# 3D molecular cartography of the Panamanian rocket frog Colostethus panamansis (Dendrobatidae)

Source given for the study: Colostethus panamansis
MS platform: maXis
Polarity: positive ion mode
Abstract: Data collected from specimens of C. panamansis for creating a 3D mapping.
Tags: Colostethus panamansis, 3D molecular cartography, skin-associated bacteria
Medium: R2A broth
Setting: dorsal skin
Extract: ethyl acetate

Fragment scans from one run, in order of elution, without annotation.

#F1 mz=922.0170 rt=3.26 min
922.0113		999
622.0150		56
814.0054		49
307.8392		44
810.4865		41
778.6016		40
603.0378		40

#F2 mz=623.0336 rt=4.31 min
623.0323		999
540.0057		908
477.9890		338
558.0166		252
475.9932		190
393.9709		189
455.9884		156
413.9763		147
541.0095		114
415.9727		107
331.9559		91
351.9598		67
289.9433		51
478.9911		51
457.9837		46
353.9543		44
559.0241		44
373.9654		38

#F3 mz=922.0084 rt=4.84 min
921.9982		999
484.8177		69
268.8556		67
622.0096		60
789.9846		53

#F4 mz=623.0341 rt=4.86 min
623.0301		999
540.0045		921
477.9860		316
558.0139		265
475.9921		200
393.9686		198
455.9869		173
415.9705		146
413.9738		119
541.0079		99
331.9516		87
351.9554		80
289.9436		57
395.9706		50
457.9919		46
290.9259		46
478.9838		45
269.9339		40

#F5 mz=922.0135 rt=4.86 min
922.0054		999
545.9763		83
622.0628		76
205.0853		69
701.1122		63
243.8299		53
809.5273		53
676.5745		52
657.9425		49
705.9894		47

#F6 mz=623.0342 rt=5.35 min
623.0317		999
540.0068		806
477.9886		308
558.0168		253
393.9706		180
475.9944		166
455.9878		145
413.9757		124
541.0083		110
415.9736		104
331.9540		80
351.9622		53
289.9443		51
353.9547		50
478.9905		44
291.9398		43
457.9807		40
333.9526		37

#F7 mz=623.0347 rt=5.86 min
623.0316		999
540.0063		862
477.9886		330
558.0157		248
393.9705		193
455.9878		172
475.9935		169
413.9778		132
541.0113		128
415.9713		110
331.9527		108
351.9609		93
289.9446		62
478.9851		47
395.9678		45
291.9383		45
353.9555		42
373.9633		39

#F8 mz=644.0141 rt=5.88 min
644.0123		999
481.9499		47
602.0206		44
199.9748		42
261.8858		34
538.0432		34
460.9889		32
231.9888		32
539.9821		31

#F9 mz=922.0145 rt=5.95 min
922.0106		999
677.9890		109
301.1297		62
333.0604		61
666.7338		59
565.8401		55
850.5638		50

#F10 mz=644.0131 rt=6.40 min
644.0071		999
557.9955		54
543.7460		54
418.9390		50
457.9982		47

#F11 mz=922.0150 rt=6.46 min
922.0079		999
790.0030		102
705.9772		64
452.7372		53
621.9972		53
472.9595		51
575.8367		50

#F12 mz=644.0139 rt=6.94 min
644.0143		999
602.0237		114
582.0257		66
339.0041		57
487.8902		40
388.8419		39
510.8653		37

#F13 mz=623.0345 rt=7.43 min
623.0327		999
540.0053		935
477.9889		348
558.0165		306
475.9939		234
393.9713		213
455.9872		172
413.9769		133
331.9532		119
415.9741		119
541.0084		96
351.9589		82
289.9433		69
457.9847		65
291.9396		56
290.9292		46
353.9573		44
269.9355		43

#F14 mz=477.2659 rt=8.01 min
477.2617		999
432.2044		951
431.1959		210
433.2047		173
294.1676		159
295.1669		109
191.1029		109
430.1918		108
339.2258		88
418.1823		85
203.0628		82
249.1665		77
335.0712		75
422.9394		73
434.2115		71
355.1017		69
352.9260		64
183.0990		63

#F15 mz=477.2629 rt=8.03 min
432.2033		999
477.2641		887
433.2100		223
294.1684		220
414.1942		158
276.1616		143
434.2028		117
191.1052		84
266.1803		67
312.1804		65
127.0462		59
388.2117		55
123.0446		53
135.0758		46
184.0971		46
418.1967		46
261.9502		43
336.1454		43

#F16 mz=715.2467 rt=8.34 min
369.1171		999
185.0799		320
367.1696		245
370.1136		182
387.1300		155
367.1239		145
427.2349		102
95.0564		92
302.9895		91
371.1134		91
551.1014		88
371.2000		87
180.0793		85
293.9841		85
175.0596		84
368.1797		83
351.1628		81
284.0530		80

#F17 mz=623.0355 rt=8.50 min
623.0314		999
540.0069		827
558.0161		317
477.9895		276
475.9924		197
455.9878		179
393.9720		176
413.9745		138
415.9722		116
541.0118		115
331.9544		104
351.9597		73
457.9840		54
559.0175		53
291.9403		44
289.9414		43
478.9809		43
287.9481		42

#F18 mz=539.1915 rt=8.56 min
219.1021		999
539.1887		458
283.1125		216
220.1031		161
189.0907		104
281.1375		96
283.1496		96
175.0358		63
309.1302		52
201.0936		48
157.0637		40
175.0772		39
271.1124		39
251.1275		32
267.1186		32
306.9626		32
265.1484		28
295.1128		27

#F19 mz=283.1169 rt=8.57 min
265.1414		999
283.1151		506
266.1432		272
165.0931		158
281.1425		157
183.1057		130
263.9011		114
251.0207		100
227.8937		94
99.0482		93
247.1422		91
242.9432		89
127.0424		88
189.0929		86
159.0518		78
139.0784		76
151.1109		75
161.0975		74

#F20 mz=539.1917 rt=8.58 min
219.0988		999
175.0398		316
281.1331		197
283.1097		184
309.1278		175
283.1589		146
201.0882		144
220.1026		130
325.1014		111
331.1511		109
284.1563		103
297.1696		100
189.0881		98
313.1364		93
279.1416		91
151.0757		90
181.0646		88
105.0807		86

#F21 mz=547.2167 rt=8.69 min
547.2155		999
181.0489		106
297.1284		63
173.0970		53
95.0546		49
298.1458		46
206.0253		43
235.0570		43
123.1298		43
163.0786		42
324.0967		42
309.1257		41
327.1108		41
305.0729		40
286.9808		40
279.1028		38
187.0394		37
148.0676		36

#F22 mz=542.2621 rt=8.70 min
137.0599		999
163.0763		259
181.0485		108
219.1009		99
327.1668		88
281.1363		81
263.1387		80
133.0641		78
271.1508		74
138.0614		68
263.1062		67
175.0773		63
203.1077		62
255.1152		57
164.0786		56
145.0654		55
295.1436		54
353.0623		53

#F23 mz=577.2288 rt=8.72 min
577.2280		999
575.2065		338
267.1562		71
217.0897		59
321.1171		51
335.1472		50
204.0736		48
167.0641		47
373.0919		47
351.1775		46
344.1922		44
265.1119		43
327.1343		41
253.0620		40
401.1666		40
237.0624		39
337.1425		39
245.0711		38

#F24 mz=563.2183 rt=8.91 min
285.1304		999
301.0711		186
286.1353		128
283.1501		33
279.0919		25
302.0768		24
287.1329		21

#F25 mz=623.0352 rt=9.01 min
540.0054		999
623.0320		957
477.9889		412
558.0166		339
393.9706		231
475.9937		225
455.9880		210
413.9767		160
415.9733		153
541.0089		112
331.9533		112
351.9593		88
289.9436		73
333.9498		65
395.9656		62
457.9853		60
125.9908		55
373.9630		53

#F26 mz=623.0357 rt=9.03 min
623.0330		999
540.0058		861
477.9904		326
558.0156		314
393.9707		260
475.9948		220
455.9856		191
415.9720		142
413.9779		128
331.9559		115
541.0064		114
351.9621		104
457.9831		77
289.9448		65
353.9588		51
478.9893		49
269.9376		45
291.9395		41

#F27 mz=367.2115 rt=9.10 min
367.2120		999
365.1949		353
349.2008		288
347.1778		116
365.1501		87
131.0893		86
143.0814		81
165.0951		71
123.1188		69
177.0882		67
291.1571		64
249.0825		61
223.0985		60
181.0544		59
191.1102		58
285.8907		56
123.0445		55
267.0604		55

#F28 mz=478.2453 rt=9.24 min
279.1364		999
211.0722		265
131.0537		247
132.0569		228
280.1386		208
281.1539		193
133.0651		154
117.0696		122
107.0550		118
247.1027		100
315.0159		98
349.1976		97
248.1837		95
199.0749		93
205.0874		90
216.0179		89
239.0970		86
248.1220		84

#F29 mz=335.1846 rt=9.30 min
335.1803		999
181.0485		717
167.0721		250
137.0591		160
110.0389		144
215.0237		132
125.0580		98
198.1144		97
111.0440		92
181.0832		88
106.0357		87
126.9998		86
107.0521		80
244.1223		80
190.0683		77
226.1258		77
223.0955		76
333.1617		75

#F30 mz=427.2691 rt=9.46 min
427.2645		999
425.2216		234
209.0780		220
149.0940		107
225.1264		107
167.1068		105
191.1031		90
189.1276		88
109.1072		79
294.1616		78
168.1013		74
225.0980		73
147.1160		72
269.1377		69
203.1057		58
170.1095		55
121.0991		55
215.0727		53

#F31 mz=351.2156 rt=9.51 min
351.2118		999
349.1927		219
134.9967		62
163.0700		54
147.1152		51
197.1073		50
329.6761		45
215.1276		40
99.0744		38
164.1027		38
167.1041		36
221.0733		36
219.0730		33
190.1283		32
307.1584		32
107.0905		30
153.0839		30
292.2467		30

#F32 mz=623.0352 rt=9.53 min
623.0332		999
540.0057		935
477.9893		346
558.0168		309
475.9935		185
455.9882		158
413.9759		155
393.9709		134
415.9728		120
541.0054		100
331.9525		95
289.9402		80
457.9853		56
351.9594		54
287.9457		45
373.9647		41
333.9465		40

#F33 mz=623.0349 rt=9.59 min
623.0323		999
540.0080		826
477.9899		324
558.0159		289
393.9712		210
455.9890		167
475.9924		154
413.9785		128
541.0114		122
415.9751		89
331.9511		72
289.9439		60
351.9617		49
395.9720		46
559.0225		45
391.9718		42
291.9419		39
329.9573		38

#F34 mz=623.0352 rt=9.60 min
540.0051		999
623.0333		932
477.9873		366
558.0150		332
475.9925		273
455.9850		221
393.9698		213
331.9545		154
413.9757		150
415.9718		124
541.0079		111
351.9607		93
457.9847		92
291.9382		69
290.9260		67
289.9442		67
349.9654		62
269.9344		59

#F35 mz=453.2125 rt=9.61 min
453.2076		999
209.0777		234
451.2606		205
265.1030		106
211.0897		52
267.1251		49
433.2547		45
210.0800		37
228.2351		34
192.1112		28
393.2148		27
195.1075		26
335.1930		26
237.1069		24
325.1259		23
257.1195		22
171.1004		22
233.0863		22

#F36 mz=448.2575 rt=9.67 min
227.1308		999
413.2162		488
161.1000		396
335.1824		367
245.1322		344
109.0687		315
333.1694		294
197.1197		288
153.0933		280
163.1151		275
189.1103		254
225.1129		249
187.0978		244
215.1310		244
163.0709		231
199.1443		231
393.2203		218
123.0902		217

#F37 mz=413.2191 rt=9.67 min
107.0866		999
209.1105		854
233.0790		854
125.0997		843
411.2009		726
167.1087		690
411.2407		672
223.1318		643
165.0910		621
133.1015		614
247.0840		527
148.1169		483
192.1097		461
361.2409		454
333.2068		443
257.1326		436
324.8182		421
277.1516		403

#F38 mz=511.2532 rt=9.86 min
511.2504		999
509.2663		66
267.1184		64
184.0704		64
323.1431		62
149.0952		46
249.1567		41
225.1112		39
109.0668		32
494.2525		32
209.1119		28
277.1088		28
319.2186		28
253.1326		28
147.1190		28
175.1129		26
213.1267		26
182.1301		25

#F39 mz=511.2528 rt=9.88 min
511.2507		999
509.3030		159
509.2257		78
277.1192		43
228.2413		42
453.2380		42
453.2051		40
307.1996		38
181.0546		38
133.0652		36
147.0764		36
187.1118		35
365.2295		35
421.1947		35
261.1192		34
333.1898		34
441.1973		34
231.0931		33

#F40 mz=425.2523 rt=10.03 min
425.2520		999
423.2315		267
392.3246		166
133.1037		126
101.0582		117
197.1272		113
179.1434		109
228.1046		92
420.1238		88
307.1730		87
223.1418		86
249.1188		84
249.1792		82
97.0644		80
423.1159		79
173.0099		76
95.0496		75
353.2438		75

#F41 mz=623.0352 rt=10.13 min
623.0314		999
540.0059		968
477.9913		404
558.0165		350
475.9943		267
393.9735		262
455.9847		151
415.9722		151
413.9759		138
351.9584		136
331.9576		93
541.0060		91
457.9865		75
352.9438		72
289.9408		70
125.9905		67
353.9556		64
287.9496		64

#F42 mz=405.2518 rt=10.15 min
214.1192		999
215.1258		169
232.1312		120
403.2090		21

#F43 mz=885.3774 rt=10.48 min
885.3722		999
825.3465		176
826.3510		133
323.2014		65
765.3328		61
705.3131		58
883.4287		53
766.3276		44
883.3666		35
383.2158		34
384.2242		32
221.1308		26
525.2567		24
117.0726		24
881.4900		22
264.1878		22
505.2775		21
443.2461		21

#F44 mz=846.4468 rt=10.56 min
437.1932		999
119.0860		692
415.2120		460
135.0805		324
281.1351		147
416.2151		117
120.0886		105
432.2413		70
129.0540		69
438.1949		67
147.0629		65
433.2492		58
189.1128		52
435.2344		51
107.0871		48
431.2469		47
133.0688		46
136.0849		44

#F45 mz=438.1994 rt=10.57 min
438.1939		999
135.1177		103
163.0345		99
222.1475		97
436.2732		97
345.2416		90
227.1278		87
303.1219		82
189.0869		81
194.1566		81
422.2816		81
151.0730		78
109.0766		77
377.1904		75
123.0784		71
435.3377		62
190.1589		59
107.0895		59

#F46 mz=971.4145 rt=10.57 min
971.4126		999
911.3849		288
437.1973		102
912.3979		69
470.2577		67
852.3622		61
350.2319		55
409.2334		54
969.5415		44
969.4611		44
349.2158		42
731.3115		39
289.1924		37
969.5132		36
410.2419		34
725.4223		34
418.3094		34
406.2188		33

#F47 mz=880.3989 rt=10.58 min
880.3941		999
820.3718		226
378.2449		104
760.3488		101
318.2195		97
821.3745		80
640.3083		50
761.3479		49
520.2758		47
438.2629		43
169.1035		42
437.1977		38
700.3268		37
379.2520		33
580.2903		24
521.2592		24
878.4748		23
822.3834		23

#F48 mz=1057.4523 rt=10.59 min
1057.4508		999
997.4213		109
998.4199		83
496.2769		42
877.3882		37
437.1901		32
581.3318		32
938.4042		31
436.2687		29
497.3096		28
487.2644		28
999.4250		25
1055.4365		25
615.3158		24
637.2975		24
937.4005		24
328.2060		22
436.2506		22

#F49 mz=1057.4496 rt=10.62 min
1057.4468		999
997.4218		177
998.4248		110
937.4111		54
495.2754		49
1053.4900		43
1054.4609		42
496.2734		40
1054.5085		40
435.2453		36
498.2817		32
333.1910		31
1055.4224		30
463.2552		29
473.2417		29
521.3041		29
1054.5638		29
647.1603		28

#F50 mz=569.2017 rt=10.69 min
569.1982		999
377.1181		31
447.1681		24
567.3491		24
333.0955		17
305.1746		14
389.2643		14
567.3092		14
217.1957		13
245.1432		11
149.0568		11
168.1036		10
151.0664		10
225.1241		10
279.1984		9
177.1292		9
282.2761		9
566.3770		9

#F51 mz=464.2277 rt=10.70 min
149.0601		999
105.0338		185
150.0623		172
167.0721		109
420.1864		57
139.1150		56
405.2200		46
462.2637		42
207.0337		41
446.1987		38
107.0855		37
176.0794		37
349.1945		37
445.2612		36
153.1387		34
249.1167		32
151.0751		32
95.0507		32

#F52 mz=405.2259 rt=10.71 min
405.2236		999
149.0598		224
201.1505		120
245.1401		94
227.1247		71
171.0972		51
155.0162		50
191.1842		40
149.1324		40
105.0328		38
127.1031		38
171.0193		38
107.0850		36
403.2480		35
153.0033		34
134.0604		34
187.1473		34
110.0699		33

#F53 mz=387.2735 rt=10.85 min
387.2726		999
149.0604		220
225.0482		163
104.9615		113
223.0674		100
125.0945		97
135.1108		96
132.0991		93
266.9964		92
95.0834		88
155.1083		85
372.1634		83
157.1285		80
167.1170		77
209.1507		77
266.2512		76
333.2386		76
223.1828		75

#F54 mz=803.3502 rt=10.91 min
803.3459		999
381.1281		258
743.3200		256
744.3301		241
301.2006		179
683.2964		133
382.1241		106
799.5155		96
302.1919		96
684.2938		93
361.2156		90
623.2738		86
443.1995		84
489.2568		83
745.3251		75
491.2545		72
488.3249		72
411.1932		71

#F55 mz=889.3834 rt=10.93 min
889.3823		999
829.3688		293
830.3680		199
769.3473		184
311.2133		155
337.1063		153
387.2288		149
145.1009		83
529.2591		73
886.4992		73
327.2150		72
887.5056		70
515.2555		69
577.3373		66
831.3655		65
447.2574		63
809.4755		58
381.1334		56

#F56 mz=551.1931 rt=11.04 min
149.0599		999
333.0936		939
431.1694		655
163.0764		394
493.3123		263
334.0990		173
105.0347		172
549.3349		159
549.3782		135
193.0865		132
433.2841		121
432.1651		108
233.0758		107
351.1384		92
319.2263		78
361.1287		74
164.0795		74
373.2692		73

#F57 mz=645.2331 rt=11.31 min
645.2299		999
425.1210		394
277.1038		391
523.1925		99
365.1340		69
426.1228		67
278.1066		62
524.1996		28
149.0581		13
427.1319		13
366.1392		10

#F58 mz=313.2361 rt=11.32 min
313.2349		999
149.0583		298
105.0351		71
311.2042		40
193.1617		28
239.1046		28
155.1355		26
229.2331		25
152.1266		24
221.1856		24
150.0638		23
279.2387		23
139.0760		23
141.0920		21
167.0718		21
161.0929		21
192.1774		21
149.1016		20

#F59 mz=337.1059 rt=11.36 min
337.1026		999
195.1030		108
133.1024		89
95.0482		82
229.0029		80
221.2045		79
290.2283		78
184.1171		75
322.2148		73
335.2597		72
207.1619		68
155.0740		66
113.0946		65
123.1159		65
119.0779		64
232.1742		64
123.0875		63
95.0856		62

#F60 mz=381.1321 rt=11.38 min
381.1364		999
379.2513		75
291.1782		69
379.1570		66
363.2634		50
234.1164		45
321.2450		44
336.2276		42
182.1177		36
265.1624		35
107.0547		32
178.0862		30
183.1128		29
237.1692		29
105.0352		27
95.0903		26
151.0641		26
179.1080		26
